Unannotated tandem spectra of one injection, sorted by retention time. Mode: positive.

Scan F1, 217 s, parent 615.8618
strong (>30%): 89.061 133.086 221.138
medium (5-30%): 80.057 87.046 135.104 155.098 168.107 175.095 177.113 188.103 199.129 210.121 225.936 232.131 239.120 243.152 243.943 245.936 254.141 265.169 276.156 287.949 309.957 311.942 339.214 408.759 529.320 604.377 609.317 612.340 612.887 613.332 613.389 614.258

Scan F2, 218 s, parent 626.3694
strong (>30%): 623.032 624.035
medium (5-30%): 89.061 133.086 177.111 188.104 199.125 221.139 243.150 245.936 265.169 393.971 541.008 615.361 622.027 623.878 624.374
weak (<5%): 80.057 87.044 102.067 124.083 134.090 144.074 155.101 164.094 183.953 186.966 212.920 246.925 267.940 283.177 289.945 329.954 414.978 415.965 559.016

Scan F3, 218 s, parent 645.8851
strong (>30%): 89.061 133.086 637.371 643.409 645.885
medium (5-30%): 144.079 166.092 177.113 210.117 221.140 232.132 254.146 265.163 295.694 569.304 626.368 634.891 635.396 637.874 643.905 644.012
weak (<5%): 211.135 276.161 298.170 361.741 448.070 506.654 615.859 635.885 637.278 638.378 644.323

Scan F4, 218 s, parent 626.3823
strong (>30%): 133.086 623.033
medium (5-30%): 89.061 102.069 124.079 177.114 199.127 221.142 243.156 243.940 247.933 478.996 541.008 559.021 624.033 624.364
weak (<5%): 80.056 87.045 131.069 134.086 144.076 155.100 161.123 185.952 229.923 245.939 246.925 254.144 265.947 289.946 290.928 331.955 394.979 413.969 615.352 623.886

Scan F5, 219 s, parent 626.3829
strong (>30%): 623.032
medium (5-30%): 89.061 133.086 177.115 199.126 221.141 331.957 541.015 559.023 622.025 624.033
weak (<5%): 102.067 117.094 124.080 155.101 227.927 243.942 244.925 245.941 246.928 248.917 250.919 269.939 285.946 289.939 291.940 312.953 332.950 351.958 393.966 394.978 414.972 477.992 540.013 623.384 624.377

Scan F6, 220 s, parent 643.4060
strong (>30%): 89.061 133.087 166.093 177.113 188.107 221.136 229.142 481.260 634.895 637.385 637.869 643.403
medium (5-30%): 87.084 102.069 103.042 144.079 160.100 177.087 178.118 195.075 199.120 225.854 230.159 243.152 252.171 254.144 276.154 298.165 316.071 317.161 372.249 384.253 557.968 598.336 638.373 641.339

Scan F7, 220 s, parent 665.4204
strong (>30%): 89.060 133.086 177.111 657.412 665.420
medium (5-30%): 87.046 124.082 133.060 138.904 144.079 155.097 156.075 157.081 166.093 232.135 251.082 283.169 298.174 399.268 441.275 442.269 472.272 612.887 622.014 634.883 656.920 657.897 659.386 659.879 663.131 663.381

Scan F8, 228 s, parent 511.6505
strong (>30%): 89.060 133.085 177.112 215.129
medium (5-30%): 87.041 90.067 102.070 124.082 144.080 146.094 155.098 166.086 177.153 188.099 197.119 199.132 210.118 215.067 221.141 241.136 254.147 259.152 265.153 266.172 270.845 276.162 283.176 303.180 315.141 340.219 349.177 358.116 393.209 459.329 479.277 497.293

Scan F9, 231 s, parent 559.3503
strong (>30%): 215.128
medium (5-30%): 89.060 133.088 166.086 177.113 216.132 221.141 259.151 303.184 347.206 523.310 524.311 541.322 542.331 556.316 557.311 557.647 559.347
weak (<5%): 124.082 131.075 134.094 144.077 155.102 161.124 179.109 197.120 222.125 235.796 260.165 265.929 276.160 329.204 353.180 520.986 550.645 555.435

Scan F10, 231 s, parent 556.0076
strong (>30%): 89.060 133.086 177.113 215.128 221.139
medium (5-30%): 80.057 102.067 124.081 131.070 134.090 142.093 144.075 146.096 155.098 166.089 169.112 178.114 197.120 199.125 210.117 232.128 243.153 254.145 256.123 259.157 265.163 303.180 305.158 316.848 338.858 351.207 489.165 523.318 533.632 541.317 553.999

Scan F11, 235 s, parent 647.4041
strong (>30%): 215.128
medium (5-30%): 89.061 133.087 216.132 259.154 303.182 611.363 629.375 647.402
weak (<5%): 87.045 125.097 135.083 177.112 197.117 241.144 304.180 347.202 463.250 567.338 612.358 630.375

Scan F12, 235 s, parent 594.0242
strong (>30%): 89.060 133.086 177.114 221.139
medium (5-30%): 80.057 87.046 102.068 131.074 146.091 155.100 164.107 166.087 168.102 178.115 190.123 190.979 199.124 208.137 232.088 232.134 239.160 243.149 254.142 256.156 263.150 299.184 302.184 309.192 312.127 371.232 429.266 529.245 591.324 591.648 591.995 592.264

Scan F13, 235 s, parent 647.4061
strong (>30%): 215.129
medium (5-30%): 89.060 133.086 197.118 216.133 259.157 303.181 611.359 629.373 630.379 647.404
weak (<5%): 87.044 134.094 177.112 215.185 239.165 241.136 260.163 285.173 305.188 331.230 347.210 463.249 479.290 529.324 567.365 580.354 612.373 613.358 621.073

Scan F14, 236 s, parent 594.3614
strong (>30%): 89.060 133.085 177.115 221.139 591.328
medium (5-30%): 87.045 91.077 117.090 124.080 134.093 144.073 146.095 149.062 155.100 166.090 171.073 177.082 178.118 188.108 224.084 240.109 243.112 265.165 278.171 285.163 300.181 350.140 372.202 377.038 444.963 470.263 477.121 481.536 525.946 533.852 592.332

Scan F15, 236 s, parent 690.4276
strong (>30%): 215.129 690.425
medium (5-30%): 89.060 133.086 197.116 216.133 259.153 303.181 347.205 673.398 674.400
weak (<5%): 125.097 131.074 143.087 169.122 177.112 193.062 243.152 260.156 299.982 304.177 311.004 391.233 436.223 591.370 611.346 642.913 655.386 660.096 687.370 688.504

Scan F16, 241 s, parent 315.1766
strong (>30%): 315.178
medium (5-30%): 81.070 106.068 124.041 124.078 145.101 212.203 213.207 222.140 265.058 269.116 270.142 270.213 284.033 299.089
weak (<5%): 129.075 193.105 212.168 243.119

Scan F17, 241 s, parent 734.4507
strong (>30%): 215.128 734.451
medium (5-30%): 89.061 125.092 131.066 131.084 133.087 153.090 177.063 177.110 195.137 204.101 237.131 241.141 259.157 277.824 295.992 301.721 303.181 323.165 368.038 380.152 413.765 460.673 499.790 509.314 554.294 577.205 579.173 617.388 620.603 635.397 685.221 703.565 717.429 730.886

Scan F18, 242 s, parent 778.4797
strong (>30%): 215.128 259.156 778.475
medium (5-30%): 89.059 97.065 127.022 130.965 133.085 135.101 153.080 167.104 177.114 215.168 216.132 247.138 257.151 263.166 303.178 306.069 329.132 347.204 392.246 402.108 446.299 461.298 498.266 541.332 569.313 596.153 630.692 655.391 723.768 743.422 761.445 761.969 765.058

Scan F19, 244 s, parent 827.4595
strong (>30%): 827.457
medium (5-30%): 137.060 215.127 234.110 253.100 259.149 267.175 320.056 341.151 372.158 501.498 754.977 823.536 824.495 824.886 825.418
weak (<5%): 117.066 121.104 140.935 156.075 171.104 321.125 325.008 351.141 399.219 403.103 413.080 577.172 639.360 652.270 712.923 729.182 736.097 761.955 767.421 823.954

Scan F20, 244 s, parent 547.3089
strong (>30%): 133.086 547.309
medium (5-30%): 87.042 89.060 109.026 124.082 124.885 144.074 149.148 173.078 177.154 178.093 188.104 192.061 202.016 231.031 239.161 240.080 244.157 245.018 251.111 254.147 298.173 299.159 334.915 345.215 353.007 380.009 395.059 405.147 409.314 443.099 448.167 506.183 543.932 545.339

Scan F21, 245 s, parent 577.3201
strong (>30%): 577.321
medium (5-30%): 89.062 124.078 133.086 155.096 177.110 221.141 229.146 234.137 235.820 263.153 266.166 274.154 275.050 283.184 287.162 302.120 303.130 314.938 317.188 336.871 345.130 348.186 358.908 402.219 446.238 464.857 533.121 574.927 575.336
weak (<5%): 199.126 235.795 279.816 365.193 477.076 527.983

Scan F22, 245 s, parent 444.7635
strong (>30%): 89.059 149.026 175.135 425.319 428.324 429.317 442.337
medium (5-30%): 96.083 116.071 128.075 134.092 171.101 180.887 189.124 193.048 198.989 205.094 215.125 223.156 237.071 237.118 239.150 244.142 259.119 259.164 278.076 301.126 323.066 345.170 352.202 386.678 407.282 416.254 427.208 430.335 442.010

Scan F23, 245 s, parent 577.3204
strong (>30%): 102.068 124.083 577.314
medium (5-30%): 81.032 89.059 117.093 122.065 125.060 133.081 138.866 142.077 144.076 146.095 163.077 166.093 177.116 188.106 190.123 199.127 221.135 223.203 230.083 235.153 251.814 253.126 257.822 265.714 299.180 325.141 345.873 474.067 529.244 542.181 552.944 571.330 575.248

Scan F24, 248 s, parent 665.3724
strong (>30%): 665.370
medium (5-30%): 230.160 606.682
weak (<5%): 83.071 89.054 133.089 137.132 155.085 166.120 229.148 250.978 252.037 256.986 261.071 263.152 268.035 270.981 278.183 285.224 328.124 375.144 384.208 444.103 463.251 477.002 527.284 538.625 547.356 573.228 581.180 605.308 627.387 647.352 648.392 649.160 663.362

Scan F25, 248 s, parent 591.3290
strong (>30%): 133.089 466.237 591.337
medium (5-30%): 89.061 150.085 164.108 166.090 175.100 199.134 201.114 202.213 203.033 210.121 216.135 217.109 221.140 269.191 292.908 296.122 299.138 301.157 366.144 379.132 401.138 428.242 438.245 441.797 443.272 464.214 529.232 531.653 553.329 566.179 573.281 588.292 589.323

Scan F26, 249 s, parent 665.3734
strong (>30%): 665.375
medium (5-30%): 89.061
weak (<5%): 86.097 122.073 159.100 166.085 177.093 184.074 210.079 216.190 243.048 243.122 251.147 279.819 297.064 297.101 303.171 330.272 333.016 335.112 412.086 430.862 441.028 463.259 486.960 545.275 558.015 559.325 573.526 597.309 622.011 639.112 640.007 644.029 646.383 662.405

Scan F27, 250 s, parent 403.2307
strong (>30%): 403.229
medium (5-30%): 149.023 193.052 237.073 359.080
weak (<5%): 133.097 139.075 150.012 157.105 163.096 166.127 192.086 199.026 212.125 238.078 244.167 259.012 259.205 279.087 287.139 293.190 328.180 359.001 369.009 370.246 378.008 379.985 384.103 384.259 385.087 385.263 386.098 387.211 387.254 399.243 401.223

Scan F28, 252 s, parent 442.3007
strong (>30%): 143.107
medium (5-30%): 144.111 425.275
weak (<5%): 89.059 100.083 147.122 150.086 171.112 177.109 189.134 197.158 209.079 223.056 247.203 332.249 349.189 351.168 381.138 398.071 424.267 426.264 427.279

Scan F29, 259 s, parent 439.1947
strong (>30%): 379.172 439.200
medium (5-30%): 81.072 89.061 120.014 123.097 126.046 140.987 145.038 161.132 162.105 171.112 183.115 191.120 199.135 204.080 213.116 223.132 226.016 227.149 249.196 252.166 277.005 317.184 338.062 353.716 366.256 375.193 393.046 420.295 425.332 430.237 430.769 432.204 437.177 437.240

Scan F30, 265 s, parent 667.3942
strong (>30%): 667.390
medium (5-30%): 85.065 125.096 133.083 145.085 169.935 187.987 195.096 207.106 232.069 257.124 273.137 277.101 318.927 319.157 351.187 373.279 373.938 466.156 473.242 485.311 500.603 545.227 548.112 551.307 555.276 604.917 618.190 623.191 643.368 652.469 664.364 664.712 665.279 665.325 665.374

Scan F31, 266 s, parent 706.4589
strong (>30%): 143.108 706.456
medium (5-30%): 89.056 113.063 133.091 135.899 139.112 181.102 187.136 198.123 206.950 241.077 257.178 330.174 345.237 395.136 468.209 468.973 484.238 485.118 603.374 607.366 609.384 613.281 622.027 670.221 689.436 689.466 690.451 690.755 694.264 694.419 703.180 703.385 704.402 704.923

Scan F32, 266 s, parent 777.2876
strong (>30%): 777.291
medium (5-30%): 144.079 186.099 207.086 237.080 239.086 317.699 366.100 424.147 425.142 430.124 439.218 493.284 523.225 531.336 624.027 663.663 724.437 757.318 773.418 774.336
weak (<5%): 202.050 248.173 277.102 282.103 331.173 361.162 386.094 503.246 525.226 563.293 655.279 682.167 709.243 712.422 775.404

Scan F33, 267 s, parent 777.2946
strong (>30%): 777.297
medium (5-30%): 120.969 153.030 161.047 166.096 171.014 202.994 224.981 239.153 313.247 315.169 325.137 335.997 339.023 341.067 349.134 351.150 435.107 448.064 459.217 466.672 467.190 471.263 525.289 531.320 615.021 615.513 640.011 643.054 647.290 668.970 694.354 713.053 758.324 759.124 775.134

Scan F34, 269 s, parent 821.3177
strong (>30%): 821.317
medium (5-30%): 148.121 154.100 191.072 199.123 230.101 250.132 277.162 298.160 318.997 329.112 339.228 351.211 385.095 398.229 403.271 405.236 429.123 431.125 446.190 473.069 495.220 611.581 659.287 715.444 719.264 724.493 758.457 776.888 780.981 789.226 798.750 805.476 810.130 817.379 819.417

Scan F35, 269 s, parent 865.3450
strong (>30%): 865.342
medium (5-30%): 191.068 193.047 213.003 237.077 351.113 354.148 368.238 369.145 429.107 430.128 452.172 463.257 464.220 502.128 543.305 565.119 603.257 618.026 646.164 665.397 689.805 759.502 853.870 861.389 862.403 863.431
weak (<5%): 116.072 331.075 385.257 386.098 557.081 645.173 776.803 805.260 847.387

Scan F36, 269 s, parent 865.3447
strong (>30%): 865.344
medium (5-30%): 121.104 224.162 251.197 385.096 386.101 430.116 431.290 481.336 592.576 724.863 803.430 861.393
weak (<5%): 158.098 188.105 231.101 252.062 265.185 282.055 337.073 397.192 402.196 442.084 455.819 511.285 521.669 561.189 579.608 584.216 613.318 655.110 743.366 843.856 844.365 850.872 863.505

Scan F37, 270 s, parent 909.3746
strong (>30%): 909.374
medium (5-30%): 177.057 367.222 455.136 511.287 513.296 552.685 892.387 900.237 905.410 905.446 907.456
weak (<5%): 129.092 142.092 156.094 170.123 177.111 215.033 237.078 254.051 259.153 323.262 341.072 343.175 385.083 451.196 553.202 553.249 606.170 777.955 813.804 829.382 831.156 851.537 888.375 906.418

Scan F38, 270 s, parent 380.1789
strong (>30%): 80.025 81.072 179.106 199.108 245.190 273.183 319.150 326.255 344.264 361.285 362.284 380.174
medium (5-30%): 95.052 120.034 123.115 133.100 150.097 151.106 163.083 170.127 184.076 193.117 194.120 203.120 204.101 211.142 212.070 270.901 271.083 278.946 297.176 301.157 343.155 346.262 363.228 369.238

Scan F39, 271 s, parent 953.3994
strong (>30%): 953.395
medium (5-30%): 133.084 193.048 305.218 334.137 359.091 361.865 366.915 379.242 429.111 430.098 431.124 467.319 518.214 519.208 549.330 553.094 558.270 575.194 615.293 671.399 728.265 800.784 806.107 834.855 847.537 871.364 879.014 888.500 891.428 949.448 950.457 951.339 951.497
weak (<5%): 305.115 507.283

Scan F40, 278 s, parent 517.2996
strong (>30%): 517.294
medium (5-30%): 79.054 84.053 100.113 102.067 124.080 145.100 147.080 191.104 204.891 211.141 234.086 235.086 255.173 257.077 261.121 270.815 295.116 325.246 363.114 363.295 367.011 387.193 411.294 457.174 458.929 459.292 478.325 484.339 486.121 501.290 503.309 511.285 514.270 515.263 515.303

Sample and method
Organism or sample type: Homo sapiens
Mass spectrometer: maXis
Study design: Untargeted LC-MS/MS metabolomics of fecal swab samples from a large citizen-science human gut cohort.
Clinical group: unhealthy (not otherwise specified)
Extract: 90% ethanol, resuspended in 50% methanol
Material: feces
Title: AmericanGut3K dataset
Keywords: Fecal
MassIVE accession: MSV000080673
